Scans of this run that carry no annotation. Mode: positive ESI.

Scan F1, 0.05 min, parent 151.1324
106.065 = 7 | 110.009 = 8 | 116.934 = 8 | 120.081 = 18 | 121.083 = 7 | 122.102 = 7 | 132.003 = 16 | 134.096 = 45 | 134.926 = 8 | 134.944 = 9 | 135.104 = 100 | 136.107 = 12 | 137.112 = 6 | 151.130 = 20

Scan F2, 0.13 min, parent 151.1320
106.066 = 3 | 120.080 = 17 | 122.089 = 4 | 128.019 = 3 | 132.005 = 3 | 134.096 = 30 | 135.104 = 100 | 136.108 = 14 | 151.130 = 20

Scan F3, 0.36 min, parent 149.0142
91.054 = 9 | 100.108 = 6 | 104.050 = 8 | 107.010 = 5 | 108.056 = 6 | 110.977 = 6 | 122.095 = 8 | 130.019 = 8 | 131.002 = 6 | 133.030 = 6 | 134.097 = 29 | 135.029 = 10 | 135.104 = 100 | 136.106 = 19

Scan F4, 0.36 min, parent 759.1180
121.065 = 28 | 122.067 = 4 | 136.061 = 21 | 138.091 = 17 | 434.895 = 4 | 477.977 = 3 | 540.001 = 10 | 547.888 = 4 | 622.026 = 100 | 623.027 = 18 | 624.036 = 5

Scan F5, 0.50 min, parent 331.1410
127.055 = 13 | 131.000 = 29 | 155.084 = 16 | 177.009 = 36 | 177.063 = 100 | 178.069 = 24 | 195.014 = 21 | 196.027 = 13 | 205.027 = 13 | 211.038 = 13 | 226.972 = 13 | 254.047 = 15 | 301.076 = 16 | 304.169 = 13

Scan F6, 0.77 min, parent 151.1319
94.063 = 7 | 107.050 = 10 | 108.052 = 6 | 120.081 = 8 | 120.971 = 6 | 122.095 = 7 | 126.038 = 10 | 132.002 = 9 | 134.016 = 6 | 134.096 = 38 | 135.104 = 100 | 136.109 = 33 | 139.041 = 8 | 151.130 = 40

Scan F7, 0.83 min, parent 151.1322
106.065 = 7 | 108.082 = 8 | 120.081 = 8 | 122.059 = 7 | 128.028 = 8 | 129.043 = 8 | 131.001 = 7 | 132.002 = 10 | 134.097 = 39 | 135.104 = 100 | 136.107 = 14 | 139.067 = 7 | 149.118 = 7 | 151.129 = 15

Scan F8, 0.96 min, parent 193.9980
98.095 = 64 | 107.971 = 59 | 129.014 = 51 | 135.000 = 75 | 151.039 = 75 | 151.123 = 56 | 154.021 = 65 | 158.001 = 69 | 163.063 = 54 | 167.073 = 67 | 174.945 = 51 | 175.122 = 100 | 178.065 = 49 | 178.966 = 56

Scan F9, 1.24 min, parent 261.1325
130.976 = 10 | 130.997 = 13 | 164.986 = 14 | 173.050 = 11 | 174.993 = 14 | 202.125 = 15 | 211.038 = 9 | 220.935 = 9 | 229.030 = 12 | 236.952 = 12 | 241.026 = 10 | 244.057 = 10 | 246.829 = 10 | 261.129 = 100

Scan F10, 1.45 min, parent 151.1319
93.070 = 8 | 106.069 = 9 | 110.009 = 8 | 110.976 = 11 | 128.016 = 9 | 128.988 = 11 | 130.967 = 10 | 132.004 = 24 | 134.095 = 53 | 134.949 = 8 | 135.103 = 100 | 136.109 = 10 | 149.106 = 13 | 151.130 = 42

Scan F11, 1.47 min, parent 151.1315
93.066 = 11 | 107.070 = 9 | 110.973 = 9 | 118.067 = 10 | 118.923 = 11 | 119.072 = 21 | 121.083 = 11 | 123.064 = 10 | 132.004 = 15 | 134.096 = 34 | 135.104 = 100 | 136.103 = 20 | 146.992 = 10 | 151.131 = 46

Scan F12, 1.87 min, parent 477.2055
149.011 = 6 | 197.131 = 9 | 235.076 = 9 | 253.085 = 9 | 271.091 = 12 | 278.113 = 6 | 281.080 = 33 | 283.104 = 100 | 284.110 = 16 | 289.108 = 15 | 299.091 = 26 | 300.096 = 9 | 317.103 = 41 | 477.204 = 14

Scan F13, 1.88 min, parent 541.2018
248.109 = 6 | 283.104 = 100 | 284.108 = 19 | 287.062 = 8 | 299.069 = 22 | 300.070 = 8 | 301.110 = 7 | 317.081 = 43 | 335.090 = 26 | 345.074 = 50 | 346.085 = 15 | 346.660 = 6 | 363.086 = 58 | 364.086 = 10

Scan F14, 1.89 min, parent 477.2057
235.073 = 14 | 253.087 = 10 | 271.093 = 12 | 280.094 = 9 | 281.079 = 21 | 282.083 = 4 | 283.105 = 100 | 284.105 = 17 | 289.108 = 9 | 290.116 = 5 | 299.089 = 27 | 317.100 = 9 | 318.100 = 6 | 477.201 = 11

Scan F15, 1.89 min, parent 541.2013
197.126 = 4 | 283.104 = 100 | 284.106 = 7 | 299.070 = 14 | 317.078 = 20 | 318.082 = 4 | 335.091 = 17 | 336.097 = 3 | 345.076 = 26 | 346.078 = 7 | 346.149 = 3 | 346.663 = 3 | 358.106 = 3 | 363.085 = 24

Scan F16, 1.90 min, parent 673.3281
235.071 = 10 | 253.081 = 18 | 271.097 = 10 | 281.079 = 63 | 289.101 = 9 | 299.090 = 100 | 300.097 = 13 | 317.103 = 54 | 318.105 = 14 | 477.200 = 71 | 478.208 = 31 | 495.209 = 70 | 496.215 = 42 | 498.226 = 9

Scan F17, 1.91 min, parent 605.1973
183.007 = 16 | 208.973 = 16 | 261.120 = 33 | 280.096 = 100 | 281.106 = 15 | 299.070 = 26 | 300.074 = 17 | 317.079 = 48 | 335.089 = 49 | 341.228 = 20 | 345.075 = 37 | 363.086 = 40 | 410.152 = 36 | 559.182 = 14

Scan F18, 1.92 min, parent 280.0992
155.087 = 31 | 169.961 = 30 | 193.170 = 34 | 194.009 = 32 | 197.127 = 53 | 219.113 = 54 | 229.044 = 30 | 234.103 = 36 | 234.849 = 33 | 249.117 = 34 | 253.085 = 31 | 256.101 = 36 | 258.121 = 32 | 280.100 = 100

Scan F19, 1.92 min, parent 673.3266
253.084 = 16 | 271.095 = 14 | 280.097 = 38 | 281.080 = 50 | 299.090 = 100 | 300.094 = 13 | 317.099 = 61 | 318.098 = 12 | 385.173 = 8 | 410.154 = 14 | 477.201 = 81 | 478.201 = 20 | 495.209 = 59 | 496.217 = 11

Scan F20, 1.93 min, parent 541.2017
280.098 = 3 | 283.105 = 100 | 284.107 = 9 | 299.070 = 16 | 300.069 = 3 | 317.081 = 22 | 318.083 = 4 | 335.091 = 14 | 336.094 = 3 | 345.074 = 18 | 346.080 = 4 | 346.163 = 5 | 363.085 = 19

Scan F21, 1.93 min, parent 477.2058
197.131 = 3 | 235.075 = 5 | 253.085 = 4 | 271.096 = 6 | 280.096 = 9 | 281.081 = 5 | 282.084 = 4 | 283.104 = 100 | 284.107 = 12 | 289.105 = 5 | 299.087 = 22 | 317.101 = 8 | 318.109 = 4 | 335.092 = 4

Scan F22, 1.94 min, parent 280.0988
136.073 = 69 | 137.107 = 59 | 162.029 = 59 | 165.037 = 56 | 174.043 = 63 | 197.053 = 54 | 201.050 = 58 | 219.025 = 56 | 219.109 = 75 | 234.112 = 55 | 238.124 = 54 | 243.032 = 57 | 261.122 = 82 | 280.098 = 100

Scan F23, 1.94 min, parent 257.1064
107.048 = 37 | 109.078 = 14 | 135.023 = 25 | 150.002 = 13 | 151.126 = 14 | 154.016 = 18 | 154.079 = 25 | 178.052 = 16 | 197.127 = 76 | 211.044 = 15 | 219.111 = 100 | 234.111 = 93 | 235.077 = 19 | 243.120 = 69

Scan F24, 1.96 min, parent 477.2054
219.107 = 5 | 235.076 = 3 | 253.082 = 6 | 254.090 = 4 | 261.117 = 3 | 271.098 = 5 | 280.097 = 9 | 283.105 = 100 | 283.214 = 3 | 284.107 = 20 | 289.097 = 3 | 299.092 = 15 | 317.100 = 5 | 475.160 = 3

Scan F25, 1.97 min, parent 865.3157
299.070 = 57 | 317.080 = 32 | 335.089 = 47 | 345.075 = 100 | 346.079 = 31 | 363.087 = 98 | 364.095 = 39 | 405.066 = 20 | 559.182 = 32 | 560.187 = 17 | 605.189 = 89 | 606.197 = 56 | 607.211 = 20 | 609.196 = 18

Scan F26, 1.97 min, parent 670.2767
280.098 = 100 | 281.080 = 16 | 299.094 = 12 | 317.098 = 21 | 335.090 = 13 | 367.051 = 11 | 410.152 = 38 | 410.654 = 47 | 411.160 = 20 | 413.064 = 14 | 413.662 = 10 | 477.203 = 17 | 540.711 = 14 | 543.717 = 11

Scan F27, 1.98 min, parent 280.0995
107.049 = 29 | 153.068 = 18 | 188.070 = 10 | 189.049 = 11 | 193.018 = 18 | 233.129 = 10 | 237.126 = 10 | 240.106 = 12 | 249.114 = 11 | 250.104 = 11 | 261.124 = 19 | 262.124 = 17 | 271.085 = 11 | 280.096 = 100

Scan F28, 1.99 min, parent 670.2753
157.017 = 6 | 280.096 = 100 | 281.096 = 9 | 283.106 = 8 | 334.052 = 5 | 362.054 = 5 | 385.083 = 6 | 410.153 = 48 | 410.659 = 16 | 413.054 = 10 | 413.260 = 6 | 540.214 = 6 | 540.705 = 8 | 622.036 = 9

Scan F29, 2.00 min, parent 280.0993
107.050 = 13 | 119.051 = 7 | 143.071 = 8 | 155.079 = 10 | 163.004 = 9 | 175.006 = 7 | 176.044 = 7 | 181.029 = 7 | 220.105 = 7 | 229.049 = 8 | 261.121 = 14 | 263.133 = 8 | 271.089 = 7 | 280.096 = 100

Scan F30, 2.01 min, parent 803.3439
261.124 = 14 | 280.097 = 100 | 283.104 = 99 | 284.114 = 22 | 335.090 = 14 | 345.074 = 19 | 363.079 = 16 | 410.151 = 25 | 410.657 = 27 | 411.161 = 17 | 540.210 = 13 | 540.720 = 17 | 541.208 = 12 | 543.215 = 15

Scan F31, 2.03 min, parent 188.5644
102.996 = 12 | 107.049 = 21 | 118.966 = 13 | 128.044 = 14 | 130.967 = 13 | 134.097 = 13 | 137.047 = 16 | 146.055 = 14 | 150.037 = 49 | 159.042 = 37 | 164.079 = 13 | 168.049 = 95 | 168.988 = 16 | 177.053 = 100

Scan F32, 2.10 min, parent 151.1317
92.984 = 9 | 104.004 = 7 | 109.072 = 6 | 110.009 = 9 | 110.976 = 7 | 120.080 = 15 | 120.119 = 3 | 121.083 = 7 | 132.005 = 9 | 133.034 = 9 | 134.095 = 40 | 135.103 = 100 | 135.180 = 4 | 136.109 = 15

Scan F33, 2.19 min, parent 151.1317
97.989 = 9 | 108.076 = 9 | 110.007 = 8 | 110.975 = 11 | 111.022 = 12 | 119.020 = 10 | 120.080 = 15 | 122.087 = 10 | 126.967 = 8 | 132.004 = 8 | 134.096 = 24 | 135.103 = 100 | 136.106 = 18 | 151.133 = 23

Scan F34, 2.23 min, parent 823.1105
202.083 = 100 | 203.084 = 23 | 219.980 = 13 | 393.024 = 13 | 434.841 = 13 | 484.546 = 14 | 619.044 = 17 | 644.008 = 93 | 645.012 = 17 | 646.001 = 12 | 659.429 = 13 | 672.040 = 12 | 674.540 = 12 | 783.686 = 12

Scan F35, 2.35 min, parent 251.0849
128.048 = 77 | 128.980 = 85 | 146.999 = 77 | 158.925 = 76 | 158.963 = 73 | 167.915 = 80 | 184.923 = 86 | 189.043 = 86 | 215.049 = 76 | 218.104 = 73 | 222.948 = 92 | 225.003 = 100 | 226.112 = 94 | 234.996 = 70

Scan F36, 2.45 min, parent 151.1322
95.068 = 7 | 116.939 = 7 | 116.990 = 5 | 120.078 = 6 | 122.097 = 6 | 128.019 = 7 | 133.089 = 6 | 134.096 = 38 | 135.004 = 7 | 135.104 = 100 | 136.106 = 11 | 149.043 = 7 | 149.111 = 6 | 151.131 = 36

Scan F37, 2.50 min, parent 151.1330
88.014 = 12 | 91.057 = 8 | 107.040 = 16 | 114.937 = 8 | 120.075 = 14 | 122.013 = 11 | 129.025 = 12 | 132.001 = 29 | 134.097 = 40 | 135.104 = 100 | 136.107 = 9 | 138.041 = 12 | 148.114 = 9 | 151.132 = 12

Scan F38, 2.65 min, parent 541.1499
219.046 = 14 | 255.068 = 15 | 267.049 = 89 | 273.075 = 18 | 285.057 = 100 | 303.067 = 56 | 305.063 = 14 | 313.053 = 40 | 314.054 = 16 | 331.064 = 61 | 332.069 = 12 | 495.138 = 93 | 496.145 = 59 | 497.136 = 29

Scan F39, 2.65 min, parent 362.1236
181.064 = 12 | 181.097 = 79 | 190.065 = 11 | 209.077 = 15 | 229.101 = 18 | 237.052 = 22 | 248.071 = 25 | 255.065 = 19 | 257.079 = 100 | 266.087 = 10 | 267.048 = 12 | 285.059 = 18 | 303.070 = 23 | 324.017 = 11

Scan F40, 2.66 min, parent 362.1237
153.104 = 8 | 181.097 = 100 | 182.097 = 10 | 237.055 = 27 | 248.072 = 20 | 251.080 = 8 | 255.065 = 18 | 257.079 = 64 | 258.079 = 9 | 267.045 = 22 | 285.057 = 9 | 291.070 = 8 | 303.065 = 20 | 362.120 = 15

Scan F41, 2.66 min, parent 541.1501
219.045 = 23 | 237.057 = 46 | 255.062 = 24 | 267.048 = 80 | 285.057 = 87 | 303.070 = 100 | 304.068 = 42 | 304.090 = 19 | 313.048 = 47 | 314.056 = 30 | 331.064 = 96 | 495.138 = 77 | 496.145 = 34 | 497.139 = 20

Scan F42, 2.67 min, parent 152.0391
106.062 = 15 | 107.077 = 10 | 110.012 = 12 | 120.082 = 9 | 122.079 = 8 | 122.103 = 9 | 128.037 = 11 | 128.983 = 8 | 134.098 = 16 | 135.103 = 51 | 136.109 = 18 | 150.016 = 12 | 150.126 = 100 | 152.037 = 10

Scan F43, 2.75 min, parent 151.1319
92.051 = 7 | 105.069 = 8 | 106.066 = 8 | 107.074 = 7 | 109.101 = 7 | 116.932 = 7 | 118.067 = 8 | 120.081 = 12 | 128.987 = 8 | 132.002 = 14 | 134.096 = 37 | 135.103 = 100 | 136.106 = 12 | 151.130 = 17

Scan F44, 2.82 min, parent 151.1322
106.064 = 14 | 107.069 = 13 | 115.044 = 13 | 117.057 = 10 | 120.080 = 18 | 122.059 = 13 | 122.099 = 10 | 132.002 = 10 | 134.096 = 57 | 134.937 = 11 | 135.104 = 100 | 136.108 = 20 | 137.112 = 10 | 151.131 = 36

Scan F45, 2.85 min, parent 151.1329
102.047 = 7 | 105.069 = 8 | 106.068 = 7 | 110.976 = 8 | 119.070 = 9 | 122.090 = 8 | 132.004 = 14 | 132.086 = 8 | 134.096 = 30 | 134.936 = 8 | 135.006 = 9 | 135.105 = 100 | 136.104 = 26 | 151.129 = 37

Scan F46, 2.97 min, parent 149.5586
103.055 = 8 | 106.063 = 12 | 110.015 = 13 | 115.052 = 10 | 119.027 = 11 | 123.073 = 8 | 130.069 = 11 | 131.001 = 10 | 132.001 = 12 | 133.011 = 11 | 134.095 = 31 | 134.120 = 11 | 135.104 = 100 | 136.107 = 20

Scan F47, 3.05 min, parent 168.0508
104.023 = 54 | 107.046 = 44 | 115.053 = 51 | 125.989 = 44 | 136.044 = 56 | 137.049 = 61 | 139.128 = 39 | 142.066 = 34 | 146.999 = 53 | 151.047 = 56 | 155.055 = 40 | 159.042 = 55 | 159.151 = 43 | 168.049 = 100

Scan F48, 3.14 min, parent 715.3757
239.036 = 14 | 267.105 = 27 | 295.097 = 69 | 299.050 = 16 | 313.105 = 80 | 314.109 = 31 | 331.118 = 16 | 505.232 = 100 | 506.239 = 29 | 508.259 = 22 | 523.244 = 57 | 524.245 = 24 | 573.584 = 23 | 578.992 = 16

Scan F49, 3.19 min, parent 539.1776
209.915 = 11 | 255.983 = 12 | 265.102 = 10 | 327.231 = 11 | 357.056 = 13 | 360.978 = 11 | 363.007 = 12 | 399.947 = 11 | 400.942 = 11 | 419.225 = 15 | 446.307 = 11 | 465.900 = 11 | 478.489 = 12 | 539.171 = 100

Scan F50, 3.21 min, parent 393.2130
131.001 = 7 | 145.015 = 7 | 149.019 = 7 | 193.995 = 7 | 210.963 = 7 | 212.005 = 8 | 285.997 = 8 | 330.100 = 7 | 344.965 = 7 | 351.001 = 12 | 353.964 = 7 | 358.008 = 7 | 381.024 = 7 | 393.208 = 100

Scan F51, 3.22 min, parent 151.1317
108.056 = 10 | 108.080 = 8 | 110.978 = 12 | 120.085 = 14 | 121.081 = 10 | 128.019 = 10 | 132.004 = 12 | 132.998 = 8 | 134.095 = 59 | 134.122 = 7 | 135.105 = 100 | 136.108 = 19 | 137.105 = 12 | 151.132 = 27

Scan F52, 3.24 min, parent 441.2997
211.143 = 3 | 233.126 = 100 | 234.128 = 12 | 251.134 = 14 | 284.085 = 4 | 344.693 = 3

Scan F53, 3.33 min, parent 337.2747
121.052 = 12 | 193.131 = 11 | 249.089 = 34 | 267.102 = 28 | 285.110 = 20 | 286.113 = 11 | 295.095 = 43 | 303.122 = 19 | 313.106 = 100 | 314.108 = 18 | 315.139 = 13 | 331.116 = 86 | 332.119 = 15 | 337.271 = 28

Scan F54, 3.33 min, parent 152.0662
98.060 = 6 | 110.009 = 7 | 117.076 = 10 | 120.081 = 16 | 121.006 = 5 | 122.093 = 10 | 130.972 = 9 | 132.002 = 18 | 134.097 = 17 | 135.104 = 60 | 136.104 = 19 | 149.104 = 6 | 150.102 = 8 | 150.127 = 100

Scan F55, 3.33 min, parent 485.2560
162.028 = 15 | 180.037 = 10 | 183.148 = 12 | 211.141 = 10 | 247.118 = 13 | 250.117 = 12 | 255.109 = 10 | 276.142 = 12 | 293.122 = 24 | 352.162 = 10 | 372.164 = 10 | 465.244 = 14 | 483.254 = 88 | 485.251 = 100

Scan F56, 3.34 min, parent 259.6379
91.055 = 15 | 109.074 = 16 | 153.069 = 15 | 160.023 = 16 | 165.001 = 14 | 175.021 = 15 | 211.140 = 33 | 218.060 = 14 | 219.085 = 16 | 239.121 = 33 | 244.281 = 17 | 248.127 = 100 | 248.238 = 27 | 257.134 = 49

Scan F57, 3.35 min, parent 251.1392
169.008 = 12 | 179.073 = 13 | 185.140 = 16 | 192.091 = 16 | 211.144 = 100 | 212.142 = 21 | 219.119 = 17 | 224.094 = 21 | 233.121 = 39 | 234.131 = 16 | 240.137 = 14 | 241.125 = 14 | 248.131 = 38 | 249.136 = 13

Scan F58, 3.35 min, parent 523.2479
195.021 = 27 | 267.077 = 60 | 285.095 = 40 | 295.097 = 49 | 311.068 = 75 | 313.104 = 49 | 329.075 = 100 | 330.081 = 37 | 331.119 = 58 | 333.077 = 27 | 493.206 = 98 | 505.228 = 44 | 521.197 = 42 | 523.243 = 51

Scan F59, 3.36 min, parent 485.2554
162.030 = 9 | 180.038 = 8 | 211.142 = 12 | 245.124 = 8 | 255.116 = 7 | 265.132 = 7 | 273.118 = 8 | 275.117 = 9 | 291.126 = 11 | 293.128 = 15 | 352.158 = 8 | 465.246 = 12 | 483.256 = 62 | 485.251 = 100

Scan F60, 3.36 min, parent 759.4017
267.098 = 38 | 268.100 = 21 | 285.109 = 61 | 293.120 = 42 | 303.121 = 44 | 311.125 = 52 | 329.134 = 32 | 339.120 = 22 | 357.131 = 41 | 375.144 = 42 | 549.257 = 100 | 550.263 = 24 | 567.268 = 48 | 568.282 = 35

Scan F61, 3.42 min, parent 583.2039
183.096 = 11 | 221.086 = 9 | 237.137 = 10 | 246.117 = 11 | 276.976 = 11 | 311.979 = 11 | 346.756 = 11 | 350.059 = 8 | 350.983 = 11 | 464.257 = 10 | 489.853 = 11 | 527.236 = 10 | 579.199 = 10 | 583.199 = 100

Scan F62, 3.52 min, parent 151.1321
90.981 = 6 | 109.078 = 7 | 110.977 = 7 | 115.059 = 6 | 116.930 = 6 | 119.072 = 7 | 122.090 = 8 | 132.001 = 14 | 134.096 = 54 | 135.104 = 100 | 136.109 = 26 | 137.114 = 6 | 148.994 = 8 | 151.131 = 22

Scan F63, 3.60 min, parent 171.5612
103.055 = 11 | 128.046 = 11 | 132.000 = 16 | 133.016 = 12 | 138.060 = 16 | 142.040 = 12 | 150.024 = 15 | 151.047 = 29 | 154.068 = 11 | 160.052 = 100 | 161.045 = 12 | 162.049 = 12 | 168.044 = 11 | 169.056 = 52

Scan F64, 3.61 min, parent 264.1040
119.079 = 31 | 130.999 = 31 | 132.047 = 100 | 151.044 = 27 | 153.032 = 31 | 163.016 = 30 | 177.010 = 30 | 209.080 = 45 | 210.128 = 27 | 217.074 = 32 | 230.068 = 27 | 246.998 = 35 | 247.142 = 28 | 262.096 = 35

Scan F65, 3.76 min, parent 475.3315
138.055 = 74 | 229.078 = 60 | 235.088 = 57 | 245.135 = 61 | 249.076 = 64 | 261.975 = 64 | 264.102 = 80 | 267.111 = 79 | 296.776 = 57 | 322.135 = 58 | 326.925 = 65 | 337.093 = 73 | 452.548 = 100 | 453.050 = 58

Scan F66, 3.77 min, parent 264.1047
103.056 = 3 | 120.082 = 3 | 136.007 = 3 | 138.058 = 4 | 142.044 = 3 | 151.047 = 3 | 153.064 = 3 | 154.071 = 3 | 160.052 = 4 | 169.055 = 9 | 172.112 = 2 | 199.064 = 6 | 245.129 = 6 | 264.101 = 100

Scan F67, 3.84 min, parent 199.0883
103.055 = 8 | 105.069 = 7 | 118.067 = 8 | 122.954 = 7 | 130.066 = 13 | 131.052 = 7 | 141.128 = 8 | 170.081 = 7 | 174.985 = 7 | 178.068 = 9 | 182.082 = 14 | 184.060 = 12 | 197.125 = 14 | 199.087 = 100

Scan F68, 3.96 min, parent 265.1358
118.065 = 17 | 121.062 = 21 | 131.001 = 14 | 145.075 = 21 | 148.070 = 12 | 177.985 = 12 | 182.041 = 13 | 201.004 = 13 | 219.895 = 13 | 221.030 = 13 | 221.053 = 15 | 236.203 = 12 | 249.126 = 13 | 265.132 = 100

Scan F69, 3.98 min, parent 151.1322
105.065 = 9 | 107.073 = 9 | 108.087 = 12 | 118.067 = 19 | 120.081 = 16 | 122.057 = 10 | 132.084 = 9 | 134.000 = 10 | 134.096 = 38 | 135.104 = 100 | 136.063 = 10 | 136.108 = 40 | 149.121 = 8 | 151.131 = 21

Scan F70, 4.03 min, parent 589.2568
157.074 = 11 | 202.944 = 11 | 211.142 = 12 | 224.979 = 11 | 287.129 = 11 | 302.983 = 13 | 306.121 = 100 | 306.248 = 12 | 307.125 = 44 | 333.133 = 15 | 372.184 = 11 | 412.126 = 14 | 480.097 = 13 | 552.439 = 11

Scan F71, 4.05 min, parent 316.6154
156.068 = 61 | 159.053 = 66 | 192.109 = 77 | 197.132 = 74 | 207.051 = 83 | 211.110 = 100 | 241.951 = 73 | 249.136 = 79 | 264.122 = 66 | 265.248 = 61 | 283.026 = 75 | 293.139 = 75 | 295.122 = 87 | 312.035 = 75

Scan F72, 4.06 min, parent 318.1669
130.068 = 11 | 141.062 = 10 | 155.956 = 9 | 156.018 = 10 | 187.095 = 10 | 193.995 = 10 | 195.069 = 11 | 206.973 = 10 | 212.106 = 10 | 271.957 = 10 | 287.922 = 9 | 315.663 = 11 | 316.155 = 13 | 318.166 = 100

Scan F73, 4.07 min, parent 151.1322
91.063 = 7 | 99.951 = 9 | 110.976 = 8 | 116.932 = 8 | 120.079 = 13 | 121.090 = 7 | 125.053 = 8 | 132.002 = 9 | 134.096 = 45 | 135.103 = 100 | 136.086 = 7 | 136.107 = 28 | 148.109 = 8 | 151.132 = 25

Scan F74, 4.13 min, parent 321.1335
95.968 = 96 | 103.057 = 75 | 105.944 = 88 | 135.115 = 96 | 150.087 = 71 | 170.985 = 69 | 210.954 = 84 | 218.964 = 93 | 222.957 = 82 | 235.008 = 100 | 276.122 = 93 | 297.126 = 87 | 301.150 = 79 | 319.117 = 93

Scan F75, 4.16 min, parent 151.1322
94.077 = 8 | 106.065 = 14 | 114.965 = 8 | 116.937 = 10 | 120.080 = 15 | 121.090 = 8 | 122.096 = 8 | 123.097 = 7 | 132.005 = 8 | 134.097 = 41 | 135.104 = 100 | 136.104 = 28 | 149.116 = 7 | 151.130 = 25

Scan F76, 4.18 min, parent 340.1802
133.085 = 8 | 136.933 = 9 | 163.081 = 15 | 181.998 = 8 | 197.014 = 8 | 234.027 = 10 | 271.121 = 10 | 278.226 = 9 | 281.051 = 8 | 299.050 = 8 | 338.106 = 8 | 338.168 = 9 | 338.275 = 15 | 340.177 = 100

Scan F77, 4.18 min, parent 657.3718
233.044 = 4 | 258.002 = 6 | 346.971 = 5 | 450.003 = 4 | 458.486 = 4 | 466.958 = 4 | 474.163 = 7 | 483.075 = 5 | 504.116 = 4 | 504.393 = 5 | 508.074 = 5 | 508.388 = 6 | 545.162 = 4 | 657.363 = 100

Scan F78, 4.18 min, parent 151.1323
94.063 = 8 | 103.039 = 7 | 107.086 = 7 | 110.974 = 6 | 118.933 = 6 | 119.016 = 7 | 120.077 = 13 | 121.085 = 7 | 127.019 = 6 | 132.029 = 6 | 134.097 = 37 | 135.104 = 100 | 136.107 = 18 | 151.131 = 11

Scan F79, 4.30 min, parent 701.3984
197.121 = 7 | 370.926 = 7 | 391.113 = 6 | 413.905 = 7 | 427.054 = 7 | 451.012 = 7 | 528.498 = 6 | 583.349 = 6 | 619.045 = 8 | 644.009 = 40 | 645.002 = 8 | 652.965 = 6 | 698.711 = 8 | 701.390 = 100

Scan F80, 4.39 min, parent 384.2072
142.059 = 5 | 153.920 = 5 | 177.124 = 5 | 188.109 = 6 | 205.008 = 5 | 237.998 = 5 | 257.983 = 6 | 311.143 = 5 | 331.220 = 9 | 343.020 = 5 | 346.389 = 7 | 352.166 = 5 | 382.189 = 5 | 384.203 = 100

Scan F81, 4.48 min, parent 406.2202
133.968 = 5 | 164.990 = 5 | 198.077 = 6 | 239.046 = 5 | 259.001 = 5 | 264.996 = 7 | 271.095 = 5 | 275.157 = 5 | 278.103 = 6 | 345.120 = 5 | 370.389 = 6 | 373.710 = 5 | 403.708 = 6 | 406.216 = 100

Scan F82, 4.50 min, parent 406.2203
97.063 = 13 | 116.049 = 13 | 188.103 = 14 | 202.950 = 13 | 221.966 = 13 | 227.038 = 13 | 234.066 = 14 | 243.088 = 13 | 246.073 = 15 | 264.109 = 13 | 303.211 = 13 | 387.214 = 14 | 396.238 = 19 | 406.215 = 100

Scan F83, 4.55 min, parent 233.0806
91.055 = 10 | 103.097 = 10 | 131.003 = 7 | 145.969 = 8 | 157.077 = 8 | 158.930 = 7 | 160.951 = 11 | 182.009 = 11 | 187.010 = 8 | 194.009 = 10 | 212.008 = 8 | 214.918 = 8 | 215.111 = 9 | 233.078 = 100

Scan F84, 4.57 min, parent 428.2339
156.073 = 46 | 188.098 = 51 | 235.042 = 48 | 261.129 = 47 | 276.158 = 47 | 293.958 = 45 | 294.057 = 51 | 323.272 = 53 | 373.456 = 50 | 386.678 = 53 | 405.170 = 42 | 418.233 = 46 | 425.213 = 59 | 425.752 = 100

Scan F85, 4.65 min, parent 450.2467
120.047 = 6 | 136.923 = 6 | 198.072 = 6 | 217.103 = 6 | 257.993 = 6 | 323.229 = 13 | 359.254 = 6 | 378.968 = 6 | 385.024 = 6 | 440.266 = 8 | 440.763 = 7 | 447.225 = 6 | 448.226 = 7 | 450.241 = 100

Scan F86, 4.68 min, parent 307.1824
91.054 = 16 | 105.073 = 26 | 121.066 = 23 | 122.066 = 14 | 167.990 = 13 | 173.063 = 12 | 175.971 = 12 | 187.124 = 39 | 202.021 = 13 | 206.981 = 17 | 269.067 = 15 | 276.003 = 15 | 305.157 = 13 | 307.180 = 100

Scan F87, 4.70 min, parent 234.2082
118.088 = 4 | 122.080 = 3 | 135.004 = 2 | 143.999 = 2 | 162.975 = 2 | 172.166 = 3 | 186.185 = 25 | 187.190 = 4 | 192.982 = 3 | 199.970 = 3 | 202.123 = 3 | 216.199 = 5 | 228.005 = 2 | 234.206 = 100

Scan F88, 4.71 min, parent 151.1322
91.059 = 5 | 110.977 = 6 | 115.053 = 5 | 119.073 = 9 | 120.081 = 6 | 121.081 = 6 | 134.096 = 28 | 134.947 = 5 | 135.104 = 100 | 136.105 = 22 | 138.079 = 7 | 149.004 = 5 | 149.122 = 5 | 151.131 = 24

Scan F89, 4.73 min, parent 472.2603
120.050 = 8 | 173.087 = 7 | 174.072 = 10 | 238.011 = 8 | 254.146 = 9 | 263.143 = 8 | 329.023 = 8 | 403.038 = 8 | 411.000 = 8 | 434.116 = 8 | 461.769 = 8 | 469.241 = 10 | 469.768 = 8 | 472.257 = 100

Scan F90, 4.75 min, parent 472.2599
179.057 = 14 | 188.103 = 14 | 245.958 = 14 | 255.083 = 12 | 265.154 = 13 | 279.189 = 12 | 338.959 = 14 | 399.028 = 11 | 436.852 = 12 | 461.769 = 14 | 469.244 = 13 | 469.740 = 15 | 470.202 = 11 | 472.257 = 100

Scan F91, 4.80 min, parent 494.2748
131.002 = 11 | 137.017 = 11 | 143.074 = 12 | 181.089 = 12 | 186.089 = 11 | 188.109 = 12 | 189.958 = 12 | 220.920 = 11 | 274.956 = 11 | 336.078 = 11 | 441.051 = 11 | 483.277 = 13 | 491.754 = 21 | 494.268 = 100

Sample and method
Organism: Veillonella oral taxon 158
Mass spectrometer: maXis
Material: biofilm extract
Title: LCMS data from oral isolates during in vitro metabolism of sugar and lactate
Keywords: oral bacteria
Accession: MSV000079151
